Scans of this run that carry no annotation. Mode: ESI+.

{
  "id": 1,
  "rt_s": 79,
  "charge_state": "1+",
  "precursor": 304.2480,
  "peaks": [[53.0027,5.64],[55.0547,12.88],[69.0700,74.80],[71.0492,3.12],[111.1163,100.00],[199.1685,10.93]]
}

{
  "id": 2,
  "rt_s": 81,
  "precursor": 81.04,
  "peaks": [[53.9977,38.89],[54.0343,100.00]]
}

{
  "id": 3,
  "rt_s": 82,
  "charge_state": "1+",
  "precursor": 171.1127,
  "peaks": [[55.0543,7.17],[57.0573,8.51],[72.0446,18.98],[83.0858,2.30],[84.0804,9.96],[89.0708,10.86],[108.0804,5.61],[112.0757,2.04],[125.1077,100.00],[171.1134,70.85]]
}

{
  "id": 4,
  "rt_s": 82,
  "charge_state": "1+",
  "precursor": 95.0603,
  "peaks": [[53.9978,100.00],[54.0343,71.53],[67.0289,2.51],[68.0496,6.91],[95.0601,47.39]]
}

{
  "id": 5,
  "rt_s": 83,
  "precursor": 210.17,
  "peaks": [[56.0287,2.25],[57.0336,3.14],[59.0494,100.00],[75.1060,2.51],[117.0905,29.47],[128.9528,15.84],[152.0071,4.23],[168.0753,19.93],[185.1530,3.27],[193.1451,5.87]]
}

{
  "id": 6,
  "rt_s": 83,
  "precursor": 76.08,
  "peaks": [[53.1920,3.76],[53.3491,2.97],[54.6922,3.30],[55.6822,3.23],[58.0656,100.00],[59.0731,70.70],[72.8351,3.32]]
}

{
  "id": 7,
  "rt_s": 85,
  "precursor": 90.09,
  "peaks": [[70.0649,11.76],[72.0810,100.00],[87.0118,2.04],[90.0913,55.86]]
}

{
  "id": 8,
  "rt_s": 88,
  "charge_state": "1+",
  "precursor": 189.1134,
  "peaks": [[59.0395,4.41],[62.9819,29.74],[64.9274,7.60],[66.0340,39.06],[107.0602,100.00],[116.8818,5.08],[124.9684,5.58],[148.0867,43.33],[189.1125,69.82]]
}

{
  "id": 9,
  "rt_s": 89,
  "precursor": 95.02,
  "peaks": [[53.9978,100.00],[54.0343,75.00],[68.0496,9.92]]
}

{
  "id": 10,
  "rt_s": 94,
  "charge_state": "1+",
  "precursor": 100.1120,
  "peaks": [[55.0543,86.23],[82.0646,15.95],[83.0856,100.00],[100.1125,21.18]]
}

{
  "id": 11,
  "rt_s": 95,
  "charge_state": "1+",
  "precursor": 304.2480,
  "peaks": [[53.0024,5.73],[55.0544,14.16],[69.0700,80.81],[83.0851,2.82],[111.1165,100.00],[199.1681,11.64]]
}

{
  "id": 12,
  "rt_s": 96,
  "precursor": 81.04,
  "peaks": [[53.9978,49.22],[54.0343,100.00],[77.0333,2.14]]
}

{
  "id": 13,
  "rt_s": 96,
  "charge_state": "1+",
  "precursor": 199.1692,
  "peaks": [[53.0027,10.64],[55.0544,21.74],[57.0700,2.59],[69.0700,100.00],[111.1164,60.40],[158.1549,8.87]]
}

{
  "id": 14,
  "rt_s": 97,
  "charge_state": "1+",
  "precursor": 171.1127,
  "peaks": [[55.0543,8.89],[57.0574,9.49],[72.0446,18.73],[83.0851,2.31],[84.0810,9.38],[89.0707,7.79],[108.0805,6.47],[112.0758,2.56],[125.1077,100.00],[171.1135,83.11]]
}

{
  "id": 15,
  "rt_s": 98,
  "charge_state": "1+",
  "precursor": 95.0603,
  "peaks": [[53.9979,100.00],[54.0341,78.42],[68.0497,8.36],[95.0605,49.24]]
}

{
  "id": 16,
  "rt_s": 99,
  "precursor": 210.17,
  "peaks": [[57.0341,2.71],[59.0494,100.00],[76.0785,2.62],[117.0904,25.90],[128.9529,11.23],[150.0671,11.60],[168.0762,11.35],[193.1426,5.76]]
}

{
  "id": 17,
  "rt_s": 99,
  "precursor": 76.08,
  "peaks": [[53.7718,3.29],[55.8750,2.81],[56.9235,2.84],[58.0652,100.00],[59.0731,58.15],[62.5316,2.87]]
}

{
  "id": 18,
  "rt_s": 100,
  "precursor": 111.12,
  "peaks": [[53.0023,10.04],[55.0547,40.82],[69.0700,100.00],[83.0607,10.68]]
}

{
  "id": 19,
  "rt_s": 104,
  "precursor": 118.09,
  "peaks": [[58.0652,39.72],[59.0731,28.78],[70.9165,3.68],[118.0860,100.00]]
}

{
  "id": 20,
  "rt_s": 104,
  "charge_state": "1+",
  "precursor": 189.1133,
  "peaks": [[62.9820,23.39],[64.9274,5.89],[66.0340,37.40],[106.9041,6.41],[107.0605,100.00],[148.0870,36.23],[189.1126,66.16]]
}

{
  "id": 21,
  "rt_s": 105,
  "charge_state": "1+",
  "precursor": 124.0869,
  "peaks": [[73.0768,5.12],[80.0491,5.83],[83.0607,22.61],[96.0443,10.31],[124.0866,100.00]]
}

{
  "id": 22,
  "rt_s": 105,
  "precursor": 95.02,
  "peaks": [[53.9979,100.00],[54.0344,68.65],[68.0497,7.16]]
}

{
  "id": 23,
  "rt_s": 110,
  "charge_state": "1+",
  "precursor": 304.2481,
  "peaks": [[53.0027,5.90],[55.0544,12.72],[57.0701,2.93],[69.0700,82.37],[83.0852,3.53],[111.1164,100.00],[199.1684,13.72]]
}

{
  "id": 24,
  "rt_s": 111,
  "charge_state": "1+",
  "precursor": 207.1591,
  "peaks": [[55.0543,15.95],[57.0701,30.47],[66.0340,5.56],[83.0600,17.68],[89.0597,100.00],[101.0964,16.76],[124.0867,24.78],[133.0859,20.47],[151.0959,5.47],[165.1130,17.58]]
}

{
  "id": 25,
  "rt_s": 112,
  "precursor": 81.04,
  "peaks": [[53.9978,36.16],[54.0344,100.00]]
}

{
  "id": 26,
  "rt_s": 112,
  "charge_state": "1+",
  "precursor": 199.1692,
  "peaks": [[53.0027,8.03],[55.0547,21.58],[57.0705,2.55],[69.0700,100.00],[83.0851,2.48],[111.1163,77.93],[119.9318,2.11],[158.1531,9.63]]
}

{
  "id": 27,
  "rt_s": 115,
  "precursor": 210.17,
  "peaks": [[57.0337,2.69],[59.0495,100.00],[117.0903,22.17],[128.9529,6.62],[130.0122,2.65],[150.0654,5.41],[152.0072,3.71],[168.0762,14.61],[183.0563,2.98],[193.1426,5.99]]
}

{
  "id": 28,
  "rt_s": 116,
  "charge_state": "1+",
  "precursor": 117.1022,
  "peaks": [[59.0494,12.79],[72.0445,56.01],[74.0964,100.00],[98.9839,11.38],[100.0394,9.95],[100.0755,66.80],[103.9555,7.62],[111.1175,15.91],[114.0669,14.56],[117.1027,38.11]]
}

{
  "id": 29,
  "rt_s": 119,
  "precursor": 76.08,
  "peaks": [[53.8733,3.50],[55.9778,3.65],[56.7265,2.98],[58.0652,100.00],[59.0732,56.79],[65.9039,3.32]]
}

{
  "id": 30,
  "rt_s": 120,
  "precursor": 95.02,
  "peaks": [[53.9978,100.00],[54.0343,70.21],[67.0289,2.15],[68.0496,4.76]]
}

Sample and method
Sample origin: Homo sapiens
Acquired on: Q Exactive
Study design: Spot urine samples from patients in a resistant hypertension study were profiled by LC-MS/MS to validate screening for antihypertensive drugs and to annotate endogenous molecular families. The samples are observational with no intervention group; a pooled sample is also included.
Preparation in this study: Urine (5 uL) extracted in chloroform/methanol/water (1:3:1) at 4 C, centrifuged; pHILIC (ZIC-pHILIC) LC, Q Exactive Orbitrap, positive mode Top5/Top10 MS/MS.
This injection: extract: chloroform/methanol/water (1:3:1); method: pHILIC, Q Exactive, positive mode MS/MS; smoking: NonSmoker; material: urine; clinical group: resistant hypertension patients
Project: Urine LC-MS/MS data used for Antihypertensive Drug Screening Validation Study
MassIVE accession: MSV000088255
